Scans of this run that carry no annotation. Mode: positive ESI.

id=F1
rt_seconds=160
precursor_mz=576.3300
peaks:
m=531.2697 h=100, m=576.3337 h=44, m=119.0869 h=28, m=397.2009 h=11, m=263.1300 h=9, m=133.0672 h=7, m=558.4533 h=4, m=411.1806 h=3
m=307.1176 h=3

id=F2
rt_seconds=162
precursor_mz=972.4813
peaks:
m=637.3044 h=100, m=654.3314 h=27, m=581.2432 h=17, m=972.4801 h=15, m=638.3101 h=4

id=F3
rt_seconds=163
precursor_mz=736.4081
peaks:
m=736.4080 h=100, m=100.1129 h=12, m=83.0880 h=2, m=55.0601 h=1

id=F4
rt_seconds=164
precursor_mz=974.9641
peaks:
m=637.3005 h=100, m=659.2845 h=71, m=974.9541 h=57, m=638.3063 h=25, m=639.3105 h=20, m=581.2400 h=16, m=654.3278 h=15, m=640.3071 h=11
m=582.2388 h=6, m=966.4479 h=5, m=655.3318 h=5, m=656.3392 h=5, m=660.2893 h=4, m=641.3132 h=3, m=525.1737 h=3

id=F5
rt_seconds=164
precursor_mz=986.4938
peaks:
m=637.3054 h=100, m=682.3600 h=87, m=986.4913 h=22, m=581.2368 h=18, m=654.3256 h=17, m=660.2914 h=5, m=675.2531 h=4, m=659.2925 h=4
m=638.3185 h=4, m=654.3538 h=4, m=683.3575 h=3

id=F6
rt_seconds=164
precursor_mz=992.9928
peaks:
m=637.3030 h=100, m=695.3599 h=79, m=581.2475 h=19, m=654.3226 h=18, m=992.9939 h=12, m=696.3513 h=9, m=638.3077 h=6

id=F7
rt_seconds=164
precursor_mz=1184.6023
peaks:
m=531.2726 h=100, m=1184.5962 h=37, m=548.2961 h=11, m=637.3050 h=7, m=397.2003 h=4

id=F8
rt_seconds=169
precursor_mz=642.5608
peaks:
m=642.5580 h=100, m=281.2504 h=17, m=317.2708 h=16, m=299.2590 h=12, m=263.2382 h=6, m=579.5043 h=5, m=415.2543 h=5, m=607.5095 h=4
m=279.0955 h=4, m=362.2382 h=4, m=245.2292 h=4, m=625.4814 h=3, m=625.2748 h=3, m=256.2632 h=3, m=561.4863 h=3, m=589.5098 h=2
m=111.0949 h=2, m=625.4066 h=2, m=364.3466 h=2, m=326.3037 h=2, m=161.1320 h=2, m=531.2808 h=2, m=89.0615 h=1, m=119.0866 h=1
m=582.2912 h=1, m=207.1786 h=1, m=139.1161 h=1, m=133.0859 h=1

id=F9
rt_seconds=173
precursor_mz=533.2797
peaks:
m=533.2809 h=100, m=119.0859 h=28, m=120.0887 h=14, m=413.1948 h=5, m=399.2068 h=5, m=134.0699 h=4, m=133.0641 h=3, m=265.1311 h=3
m=474.3097 h=3, m=263.1276 h=3, m=121.0926 h=3, m=398.2037 h=2, m=264.1354 h=2, m=307.1232 h=2, m=308.1209 h=2, m=397.2022 h=2
m=237.1575 h=2, m=412.1841 h=1, m=412.2037 h=1, m=135.0767 h=1, m=472.9883 h=1, m=245.1094 h=1, m=497.4369 h=1, m=390.9856 h=1
m=254.1749 h=1, m=236.1483 h=1, m=398.2230 h=1

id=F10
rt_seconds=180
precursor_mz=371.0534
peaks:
m=371.0537 h=100, m=195.0374 h=97, m=116.9691 h=60, m=59.0630 h=46, m=329.0106 h=38, m=268.2595 h=26, m=354.3467 h=25, m=310.9970 h=17
m=354.2477 h=11, m=134.9792 h=10, m=355.0753 h=10, m=266.9954 h=8, m=354.2862 h=7, m=152.9870 h=7, m=310.9740 h=6, m=206.8973 h=5
m=354.2283 h=5, m=184.8468 h=5, m=294.2300 h=5, m=251.0519 h=4, m=232.9822 h=4, m=129.0578 h=4, m=114.9540 h=4, m=354.3347 h=4
m=153.1529 h=3, m=268.9492 h=3, m=146.8698 h=3, m=293.0027 h=3

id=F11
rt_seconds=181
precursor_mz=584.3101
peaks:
m=584.3135 h=100, m=539.2576 h=91, m=159.0801 h=25, m=483.2010 h=11, m=231.0794 h=7, m=175.0141 h=5, m=549.4524 h=5, m=195.0369 h=4
m=372.0591 h=4, m=567.4430 h=4, m=253.1237 h=4, m=567.4781 h=3, m=107.0498 h=3, m=531.4783 h=3, m=390.0741 h=3

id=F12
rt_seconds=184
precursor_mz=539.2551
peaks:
m=539.2551 h=100, m=159.0781 h=28, m=483.1845 h=14, m=522.4120 h=11, m=175.0164 h=11, m=184.0712 h=10, m=504.4085 h=8, m=107.0488 h=7
m=231.0771 h=6, m=253.1142 h=5, m=521.3848 h=5, m=477.2544 h=5, m=356.3231 h=4, m=104.1095 h=4, m=479.2420 h=4, m=403.2196 h=3
m=387.2582 h=3, m=144.0596 h=3, m=141.0715 h=3, m=284.0605 h=2, m=498.2961 h=2, m=483.2235 h=2, m=131.0839 h=2, m=105.1063 h=2
m=185.0833 h=2, m=59.0721 h=2, m=133.0692 h=2, m=522.4377 h=2

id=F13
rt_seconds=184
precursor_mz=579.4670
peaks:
m=534.2826 h=100, m=561.4847 h=99, m=543.4749 h=21, m=119.0828 h=19, m=533.2697 h=19, m=525.4647 h=17, m=120.0904 h=16, m=59.0625 h=12
m=414.1999 h=12, m=417.3671 h=11, m=385.3812 h=9, m=400.2317 h=8, m=195.0332 h=8, m=543.4920 h=8, m=519.2762 h=7, m=403.3440 h=7
m=324.3313 h=6, m=133.0640 h=6, m=561.4361 h=6, m=279.2419 h=5, m=139.1113 h=5, m=185.1128 h=5, m=266.1336 h=5, m=449.3656 h=5
m=400.2178 h=5, m=265.1366 h=4, m=264.1259 h=4, m=309.1289 h=4

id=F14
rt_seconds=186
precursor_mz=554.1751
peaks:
m=371.1023 h=100, m=355.0719 h=71, m=223.0643 h=33, m=554.1691 h=32, m=281.0517 h=20, m=266.9993 h=19, m=537.1453 h=17, m=207.0327 h=14
m=420.1901 h=14, m=537.4388 h=10, m=537.1658 h=6, m=537.2425 h=5, m=297.0857 h=5, m=265.0212 h=4, m=537.4731 h=4, m=519.1520 h=4
m=285.0125 h=4, m=268.9779 h=3, m=445.0994 h=3, m=429.0871 h=3, m=241.0734 h=3, m=209.0119 h=3

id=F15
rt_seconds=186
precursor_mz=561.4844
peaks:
m=561.4868 h=100, m=543.4729 h=11, m=293.2510 h=5, m=543.5031 h=5, m=195.0372 h=4, m=137.1361 h=2, m=457.1601 h=2, m=185.0963 h=1
m=544.2971 h=1, m=544.4024 h=1, m=512.2708 h=1

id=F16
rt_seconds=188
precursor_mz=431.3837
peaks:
m=431.3843 h=100, m=237.0821 h=50, m=195.0382 h=35, m=244.1917 h=20, m=116.9695 h=11, m=228.2006 h=11, m=173.1355 h=9, m=312.2983 h=7
m=198.1874 h=5, m=149.1344 h=5, m=209.1773 h=5, m=191.1450 h=5, m=413.3360 h=5, m=209.1550 h=4, m=81.0744 h=4, m=175.1474 h=4
m=227.1831 h=3, m=208.1657 h=3, m=289.2199 h=3, m=414.2437 h=2, m=396.2697 h=2, m=210.1850 h=2, m=109.1015 h=2, m=165.0961 h=2
m=163.1434 h=2, m=95.0840 h=2, m=244.2566 h=2, m=134.9808 h=2

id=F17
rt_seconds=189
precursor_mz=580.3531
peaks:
m=195.0360 h=100, m=580.3541 h=30, m=562.4916 h=15, m=116.9676 h=8, m=563.4592 h=5, m=539.2154 h=4, m=535.3574 h=4

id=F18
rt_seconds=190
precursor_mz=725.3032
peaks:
m=195.0361 h=100, m=725.3101 h=40, m=116.9704 h=7

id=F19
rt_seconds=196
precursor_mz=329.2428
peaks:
m=329.2427 h=100, m=312.1826 h=11, m=284.2929 h=5, m=311.2345 h=4, m=59.0633 h=3, m=56.0596 h=2, m=294.1985 h=2

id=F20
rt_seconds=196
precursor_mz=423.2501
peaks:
m=341.1980 h=100, m=382.2222 h=35, m=359.2046 h=12, m=170.9948 h=12, m=400.2355 h=10, m=199.0248 h=9, m=406.3582 h=8, m=185.0103 h=7
m=156.9787 h=6, m=187.0283 h=6, m=116.9855 h=6, m=267.0868 h=5, m=173.0074 h=5, m=173.0163 h=5, m=237.1065 h=5, m=158.9925 h=5
m=155.0365 h=4

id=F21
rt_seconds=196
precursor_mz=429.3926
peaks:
m=371.0515 h=100, m=281.2470 h=87, m=429.3923 h=81, m=195.0342 h=54, m=347.1964 h=32, m=345.1700 h=32, m=163.9790 h=22, m=158.0178 h=22
m=246.2361 h=20, m=197.0687 h=18, m=383.3301 h=17, m=162.9784 h=17, m=133.0998 h=15, m=121.0998 h=14, m=268.9465 h=14

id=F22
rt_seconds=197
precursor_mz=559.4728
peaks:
m=559.4689 h=100, m=541.4489 h=4, m=524.4323 h=4, m=333.2692 h=3, m=523.4573 h=2, m=232.9810 h=1, m=121.1029 h=1

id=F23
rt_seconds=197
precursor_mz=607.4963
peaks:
m=323.2263 h=100, m=607.4924 h=80, m=341.2378 h=28, m=413.2773 h=4, m=572.4843 h=4, m=359.2510 h=3

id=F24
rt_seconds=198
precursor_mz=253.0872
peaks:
m=195.0374 h=100, m=116.9682 h=67, m=59.0631 h=36, m=114.9510 h=4, m=134.9810 h=4, m=88.9397 h=3

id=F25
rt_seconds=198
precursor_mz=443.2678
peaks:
m=323.2267 h=100, m=443.2646 h=38, m=309.2125 h=26, m=383.2469 h=21, m=341.2390 h=18, m=327.2200 h=5, m=426.3161 h=3

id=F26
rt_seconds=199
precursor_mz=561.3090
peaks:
m=217.0181 h=100, m=561.3154 h=23, m=367.2791 h=11, m=501.2770 h=5, m=477.4017 h=4, m=433.1710 h=4

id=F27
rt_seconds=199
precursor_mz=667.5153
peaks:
m=667.5246 h=100, m=607.4968 h=45, m=323.2301 h=38, m=626.0989 h=21, m=309.2114 h=14, m=341.2373 h=11, m=383.2499 h=5, m=401.2505 h=4
m=327.2388 h=3, m=327.2209 h=3, m=650.4496 h=2, m=323.1514 h=2, m=88.0794 h=2

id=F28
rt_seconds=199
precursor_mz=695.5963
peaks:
m=351.3106 h=100, m=635.4587 h=26, m=695.5962 h=18, m=217.0183 h=17, m=411.0506 h=15, m=59.0629 h=8, m=501.3897 h=5, m=411.0246 h=4
m=635.4117 h=4, m=327.2873 h=4, m=580.5231 h=4, m=580.5488 h=4

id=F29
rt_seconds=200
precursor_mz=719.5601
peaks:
m=719.5618 h=100, m=659.2768 h=40, m=702.4929 h=13, m=195.0367 h=7, m=139.0508 h=4, m=525.3806 h=3

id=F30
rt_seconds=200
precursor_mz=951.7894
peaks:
m=667.5187 h=100, m=951.7997 h=22, m=891.7727 h=16, m=607.4924 h=12, m=309.2132 h=8, m=323.2291 h=3, m=607.5129 h=3

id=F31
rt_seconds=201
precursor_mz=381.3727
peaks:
m=323.2297 h=100, m=195.0348 h=75, m=363.3641 h=75, m=195.1205 h=64, m=260.9544 h=57, m=364.2507 h=45, m=321.2035 h=35, m=152.9860 h=34
m=121.1005 h=30, m=364.3094 h=30, m=57.0733 h=30, m=116.9684 h=21, m=320.9786 h=21, m=240.9894 h=18, m=135.1221 h=18, m=59.0666 h=18
m=213.1732 h=17, m=200.9728 h=17, m=346.1825 h=15, m=233.2210 h=12, m=95.0872 h=11, m=145.1006 h=9, m=303.2697 h=7, m=101.0630 h=4
m=81.0701 h=4

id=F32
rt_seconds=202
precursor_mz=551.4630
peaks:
m=533.4501 h=100, m=515.4393 h=48, m=450.1319 h=27, m=497.4260 h=16, m=477.0614 h=16, m=471.3557 h=16, m=357.1905 h=10, m=493.2803 h=10
m=265.2166 h=9, m=211.0202 h=8, m=493.0813 h=6, m=493.1001 h=6, m=195.0266 h=6, m=195.0409 h=6, m=433.3667 h=6, m=401.3371 h=6

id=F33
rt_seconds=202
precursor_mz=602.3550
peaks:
m=602.3574 h=100, m=408.3057 h=10, m=217.0186 h=9, m=221.1736 h=6, m=250.1754 h=6, m=384.1895 h=3, m=266.1732 h=3, m=195.0338 h=2
m=166.0232 h=2, m=482.2268 h=1, m=221.1904 h=1, m=219.1693 h=1, m=500.2304 h=1, m=362.3087 h=1, m=542.2699 h=1, m=219.1773 h=1
m=81.0180 h=1, m=220.1634 h=1, m=531.5128 h=1

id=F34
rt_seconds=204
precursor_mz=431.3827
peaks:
m=431.3842 h=100, m=237.0833 h=57, m=195.0353 h=40, m=228.1956 h=19, m=244.1933 h=14, m=116.9706 h=10, m=386.3244 h=10, m=161.0367 h=9
m=175.1509 h=8, m=163.1470 h=7, m=181.1612 h=7, m=147.1149 h=6, m=227.1906 h=5, m=244.2542 h=4, m=312.2974 h=4, m=152.9865 h=4
m=211.1714 h=4, m=414.3025 h=4, m=109.0993 h=4, m=173.1310 h=4, m=227.1778 h=3, m=59.0657 h=3, m=149.1375 h=2, m=397.2583 h=2
m=193.1558 h=2, m=209.1729 h=2, m=371.1613 h=2, m=67.0555 h=2

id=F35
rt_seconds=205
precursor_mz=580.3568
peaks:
m=195.0366 h=100, m=580.3522 h=23, m=524.3746 h=20, m=562.4965 h=13, m=116.9674 h=8, m=184.0737 h=7, m=506.3878 h=6

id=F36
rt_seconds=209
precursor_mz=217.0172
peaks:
m=217.0174 h=100, m=155.0690 h=28, m=98.9744 h=11, m=111.0431 h=10, m=175.9845 h=10, m=173.0818 h=8, m=55.0585 h=5, m=115.9659 h=4
m=174.9759 h=4, m=83.0454 h=4, m=157.0141 h=2, m=173.0694 h=2, m=158.0082 h=1

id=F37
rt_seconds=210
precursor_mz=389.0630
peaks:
m=195.0356 h=100, m=116.9679 h=22, m=371.0548 h=22, m=389.0653 h=7, m=134.9789 h=3

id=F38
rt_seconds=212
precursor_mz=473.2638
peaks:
m=473.2635 h=100, m=195.0384 h=45, m=59.0627 h=26, m=279.0924 h=13, m=237.0844 h=7, m=456.2310 h=5, m=412.9633 h=4, m=390.9793 h=4
m=368.8888 h=4, m=237.0734 h=3, m=279.0700 h=3, m=116.9663 h=3, m=413.1655 h=3, m=353.1527 h=2, m=279.1113 h=2, m=237.0944 h=2
m=456.2597 h=1

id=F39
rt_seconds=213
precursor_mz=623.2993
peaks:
m=623.3000 h=100, m=59.0625 h=11, m=621.2899 h=2, m=437.1892 h=2, m=561.2540 h=2, m=563.3944 h=1, m=578.4594 h=1, m=563.2887 h=1

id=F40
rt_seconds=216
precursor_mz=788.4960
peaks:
m=788.4975 h=100, m=59.0627 h=5, m=256.3038 h=5, m=257.3137 h=4, m=184.0717 h=3, m=744.3057 h=2, m=726.4491 h=1

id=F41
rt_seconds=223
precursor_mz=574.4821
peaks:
m=574.4781 h=100, m=557.4569 h=93, m=279.2325 h=27, m=277.2172 h=22, m=539.4453 h=14, m=521.4380 h=9, m=301.2084 h=3, m=149.1316 h=3
m=473.3564 h=3

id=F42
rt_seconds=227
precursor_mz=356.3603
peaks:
m=59.0627 h=100, m=339.3026 h=24, m=100.0768 h=18, m=298.3111 h=11, m=321.2433 h=9, m=253.1479 h=9, m=339.2523 h=8, m=338.3351 h=8
m=321.2724 h=5, m=134.0793 h=5, m=339.2202 h=4, m=253.1310 h=3

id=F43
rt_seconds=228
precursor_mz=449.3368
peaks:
m=449.3421 h=100, m=59.0629 h=74, m=195.0331 h=11, m=408.2289 h=7, m=152.1408 h=4, m=116.9671 h=3

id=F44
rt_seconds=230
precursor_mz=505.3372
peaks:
m=505.3405 h=100, m=59.0638 h=28, m=444.9874 h=15, m=195.0299 h=12, m=487.4232 h=10, m=488.2773 h=5, m=133.0633 h=3

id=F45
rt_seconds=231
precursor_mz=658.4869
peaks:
m=658.4880 h=100, m=177.0901 h=29, m=598.4221 h=10, m=133.0650 h=4, m=459.2544 h=3, m=284.2921 h=2, m=459.2844 h=2, m=641.3286 h=1
m=641.4751 h=1

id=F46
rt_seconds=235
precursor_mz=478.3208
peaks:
m=284.2946 h=100, m=195.0358 h=25, m=478.3199 h=13, m=116.9661 h=3

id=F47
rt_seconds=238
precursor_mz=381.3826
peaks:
m=381.3865 h=100, m=260.9579 h=29, m=319.3012 h=22, m=363.2563 h=13, m=200.9720 h=10, m=364.3033 h=9, m=195.0404 h=8, m=116.9658 h=7
m=301.2877 h=7, m=278.9641 h=7, m=196.1255 h=6, m=320.9982 h=5, m=269.1377 h=2, m=240.9871 h=2, m=125.0958 h=2, m=85.1070 h=1
m=57.0370 h=1

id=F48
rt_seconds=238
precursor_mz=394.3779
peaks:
m=59.0631 h=100, m=394.3819 h=47, m=377.3276 h=30, m=195.1214 h=20, m=377.2392 h=18, m=293.0041 h=12, m=149.0220 h=9, m=232.9829 h=6
m=341.2398 h=4

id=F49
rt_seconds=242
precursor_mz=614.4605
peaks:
m=614.4621 h=100, m=177.0905 h=36, m=415.2428 h=19, m=597.4944 h=10, m=489.0566 h=4, m=133.0673 h=4, m=281.2495 h=4, m=597.3831 h=3
m=569.3815 h=3, m=279.2268 h=2, m=263.2412 h=2, m=133.0842 h=2, m=517.3641 h=2, m=317.2590 h=1, m=87.0468 h=1, m=317.2729 h=1
m=466.2381 h=1

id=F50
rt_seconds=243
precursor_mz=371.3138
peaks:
m=59.0627 h=100, m=195.0359 h=87, m=268.2652 h=47, m=116.9664 h=42, m=310.9898 h=39, m=129.0541 h=27, m=312.3213 h=27, m=329.0070 h=26
m=354.3365 h=23, m=192.8919 h=17, m=326.3414 h=16, m=293.0065 h=10, m=250.9904 h=10, m=268.9495 h=8, m=355.0781 h=8, m=232.9918 h=8
m=353.0492 h=7, m=111.0454 h=7, m=311.0039 h=6, m=134.9781 h=6, m=147.0637 h=4, m=148.8504 h=3, m=101.0596 h=3

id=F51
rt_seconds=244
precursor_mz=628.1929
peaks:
m=371.1010 h=100, m=355.0676 h=85, m=628.1906 h=54, m=445.1231 h=32, m=341.0184 h=25, m=223.0630 h=24, m=611.3054 h=22, m=429.0857 h=22
m=266.9968 h=15, m=281.0475 h=11, m=593.1506 h=8, m=593.1675 h=8, m=297.0757 h=5, m=281.0594 h=5, m=241.0736 h=5, m=389.1005 h=4
m=285.0090 h=3

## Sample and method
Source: Homo sapiens
Sample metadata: material: serum; method: positive mode; treatment: before aromatase inhibitor therapy; clinical group: no significant arthralgia, stayed on therapy; time: baseline
Title: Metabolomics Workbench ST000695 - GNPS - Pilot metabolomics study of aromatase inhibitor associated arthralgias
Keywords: Metabolomics Workbench, ST000695, MS analysis
